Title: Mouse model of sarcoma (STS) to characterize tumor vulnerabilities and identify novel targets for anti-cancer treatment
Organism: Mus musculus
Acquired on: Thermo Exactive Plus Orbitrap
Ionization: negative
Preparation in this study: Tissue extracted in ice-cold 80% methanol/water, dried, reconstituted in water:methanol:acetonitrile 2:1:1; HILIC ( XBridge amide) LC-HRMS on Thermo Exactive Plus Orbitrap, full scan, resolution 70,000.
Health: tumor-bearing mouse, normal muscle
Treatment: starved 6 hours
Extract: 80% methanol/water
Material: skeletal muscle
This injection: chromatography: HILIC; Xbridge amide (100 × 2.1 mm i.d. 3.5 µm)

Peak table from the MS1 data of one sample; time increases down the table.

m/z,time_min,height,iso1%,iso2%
475.147,7.95,1.1e5,-,-
527.971,7.95,1.0e5,-,-
203.104,7.95,1.0e5,-,-
378.963,7.95,9.3e4,-,-
533.149,7.95,8.8e4,-,-
342.144,7.95,8.7e4,-,-
286.102,7.95,8.0e4,-,-
346.138,7.95,7.9e4,-,-
171.078,7.95,7.2e4,-,-
411.078,7.95,7.0e4,-,-
106.017,7.95,6.0e4,-,-
306.168,7.95,5.7e4,-,-
550.026,7.95,5.5e4,-,-
604.143,7.95,5.4e4,-,-
683.129,7.95,5.0e4,-,-
338.011,7.95,4.7e4,-,-
187.109,7.95,3.9e4,-,-
320.572,7.95,3.2e4,-,-
291.131,7.97,3.1e5,-,-
109.041,7.97,3.1e5,-,-
101.072,7.97,2.6e5,-,-
289.116,7.97,2.6e5,-,-
318.096,7.97,2.5e5,-,-
332.104,7.97,2.0e5,-,-
394.231,7.97,2.0e5,-,-
302.101,7.97,1.9e5,-,-
329.087,7.97,1.8e5,-,-
256.902,7.97,1.7e5,-,-
197.022,7.97,1.4e5,-,-
256.096,7.97,1.3e5,-,-
329.078,7.97,9.9e4,-,-
324.997,7.97,9.2e4,-,-
262.468,7.97,9.1e4,-,-
287.073,7.97,9.1e4,-,-
150.078,7.97,8.6e4,-,-
381.111,7.97,6.9e4,-,-
246.063,7.97,6.5e4,-,-
226.049,7.97,6.3e4,-,-
596.092,7.97,5.6e4,-,-
251.079,7.97,4.8e4,-,-
344.508,7.97,4.4e4,-,-
225.028,7.97,4.3e4,-,-
240.000,7.97,2.7e4,-,-
482.961,7.99,3.2e5,15,-
188.104,7.99,1.8e5,-,-
503.973,7.99,1.2e5,-,-
251.961,7.99,1.1e5,-,-
520.999,7.99,9.4e4,-,-
183.018,7.99,7.9e4,-,-
502.989,7.99,6.6e4,-,-
495.092,7.99,4.9e4,-,-
201.020,7.99,4.0e4,-,-
411.091,7.99,3.9e4,-,-
187.921,7.99,3.6e4,-,-
206.459,7.99,3.5e4,-,-
296.883,7.99,3.2e4,-,-
230.078,7.99,2.6e4,-,-
308.063,8.01,2.0e5,-,-
640.142,8.01,1.7e5,-,-
471.152,8.01,1.2e5,-,-
388.149,8.01,9.7e4,-,-
471.185,8.01,4.7e4,-,-
288.060,8.01,4.4e4,-,-
539.994,8.01,3.9e4,-,-
357.948,8.01,3.8e4,-,-
141.009,8.01,3.5e4,-,-
581.135,8.01,2.3e4,-,-
259.971,8.02,2.1e5,-,-
281.031,8.02,2.0e5,-,-
223.994,8.02,2.0e5,-,-
219.978,8.02,1.7e5,-,-
383.115,8.02,1.7e5,16,-
202.083,8.02,1.6e5,-,-
315.997,8.02,1.2e5,-,-
229.023,8.02,1.2e5,-,-
202.012,8.02,1.1e5,-,-
148.061,8.02,1.1e5,-,-
186.038,8.02,1.0e5,-,-
334.008,8.02,9.6e4,-,-
262.025,8.02,8.5e4,-,-
298.913,8.02,8.1e4,-,-
299.098,8.02,7.2e4,-,-
355.067,8.02,7.1e4,-,-
415.221,8.02,7.0e4,-,-
142.016,8.02,6.8e4,-,-
231.060,8.02,6.5e4,-,-
481.977,8.02,5.7e4,-,-
333.985,8.02,5.7e4,-,-
152.996,8.02,5.6e4,-,-
202.004,8.02,5.6e4,-,-
319.567,8.02,5.2e4,-,-
481.092,8.02,4.9e4,-,-
213.049,8.02,4.6e4,-,-
201.088,8.02,4.1e4,-,-
186.026,8.02,3.9e4,-,-
303.013,8.02,3.8e4,-,-
335.062,8.02,3.8e4,-,-
270.981,8.02,3.7e4,-,-
316.924,8.02,3.6e4,-,-
154.027,8.02,3.5e4,-,-
146.025,8.02,3.5e4,-,-
215.046,8.02,3.4e4,-,-
298.001,8.02,3.3e4,-,-
400.043,8.02,2.9e4,-,-
275.945,8.02,2.8e4,-,-
123.902,8.02,2.3e4,-,-
258.927,8.02,2.0e4,-,-
114.020,8.04,3.0e5,-,-
387.118,8.04,2.5e5,14,-
267.037,8.04,7.4e4,-,-
342.140,8.04,6.3e4,-,-
251.005,8.04,6.3e4,-,-
114.936,8.04,4.2e4,-,-
488.059,8.04,3.9e4,-,-
682.265,8.04,2.7e4,-,-
132.043,8.04,2.2e4,-,-
227.115,8.04,2.1e4,-,-
818.595,8.04,2.0e4,-,-
389.168,8.04,2.0e4,-,-
523.999,8.04,1.8e4,-,-
315.108,8.06,3.3e5,-,-
161.057,8.06,1.5e5,-,-
294.047,8.06,1.4e5,-,-
222.015,8.06,1.1e5,-,-
157.062,8.06,1.1e5,-,-
256.091,8.06,9.1e4,-,-
349.185,8.06,8.3e4,-,-
132.080,8.06,8.1e4,-,-
431.192,8.06,8.0e4,-,-
175.086,8.06,7.4e4,-,-
140.017,8.06,5.2e4,-,-
351.024,8.06,5.0e4,-,-
301.113,8.06,4.4e4,-,-
523.057,8.06,4.0e4,-,-
558.218,8.06,3.7e4,-,-
337.092,8.06,3.2e4,-,-
332.078,8.06,2.9e4,-,-
346.935,8.06,2.7e4,-,-
506.166,8.06,2.5e4,-,-
162.077,8.08,2.6e5,-,-
144.103,8.08,2.4e5,8,-
196.070,8.08,1.1e5,-,-
217.989,8.08,8.3e4,-,-
441.103,8.08,7.6e4,-,-
158.119,8.08,7.6e4,-,-
299.138,8.08,7.1e4,-,-
516.205,8.08,7.0e4,-,-
211.001,8.08,6.4e4,-,-
324.124,8.08,4.5e4,-,-
153.028,8.08,3.8e4,-,-
446.152,8.08,3.6e4,-,-
172.143,8.08,2.6e4,-,-
152.044,8.08,2.3e4,-,-
310.022,8.08,2.1e4,-,-
472.179,8.08,1.9e4,-,-
140.004,8.08,1.8e4,-,-
341.109,8.11,3.5e5,13,-
482.128,8.11,1.1e5,-,-
399.200,8.11,9.0e4,-,-
493.168,8.11,4.3e4,-,-
131.077,8.11,4.0e4,-,-
513.123,8.11,3.7e4,-,-
473.163,8.11,3.5e4,-,-
281.088,8.11,2.5e4,-,-
258.110,8.11,2.1e4,-,-
320.129,8.11,2.0e4,-,-
682.766,8.11,1.6e4,-,-
158.082,8.11,1.2e4,-,-
221.067,8.13,2.0e5,8,-
401.131,8.13,1.5e5,18,-
101.024,8.13,4.8e4,-,-
285.050,8.13,4.4e4,-,-
433.147,8.13,2.8e4,-,-
129.092,8.13,2.7e4,-,-
263.077,8.13,2.7e4,-,-
214.940,8.13,1.8e4,-,-
238.076,8.13,1.7e4,-,-
243.049,8.13,1.6e4,-,-
356.580,8.15,3.6e5,24,-
321.131,8.15,2.4e5,16,-
241.060,8.15,1.7e5,8,-
188.068,8.15,9.6e4,-,-
714.169,8.15,7.7e4,-,-
304.229,8.15,2.9e4,-,-
416.023,8.15,2.3e4,-,-
419.108,8.15,2.2e4,-,-
155.002,8.15,2.1e4,-,-
143.071,8.15,1.9e4,-,-
243.966,8.15,1.8e4,-,-
537.063,8.15,1.8e4,-,-
170.057,8.15,1.7e4,-,-
272.100,8.15,1.7e4,-,-
441.090,8.15,1.4e4,-,-
301.966,8.15,1.2e4,-,-
268.130,8.15,1.2e4,-,-
367.066,8.17,7.5e4,-,-
244.094,8.17,6.7e4,-,-
155.010,8.17,5.0e4,-,-
423.031,8.17,4.3e4,-,-
511.107,8.17,3.9e4,-,-
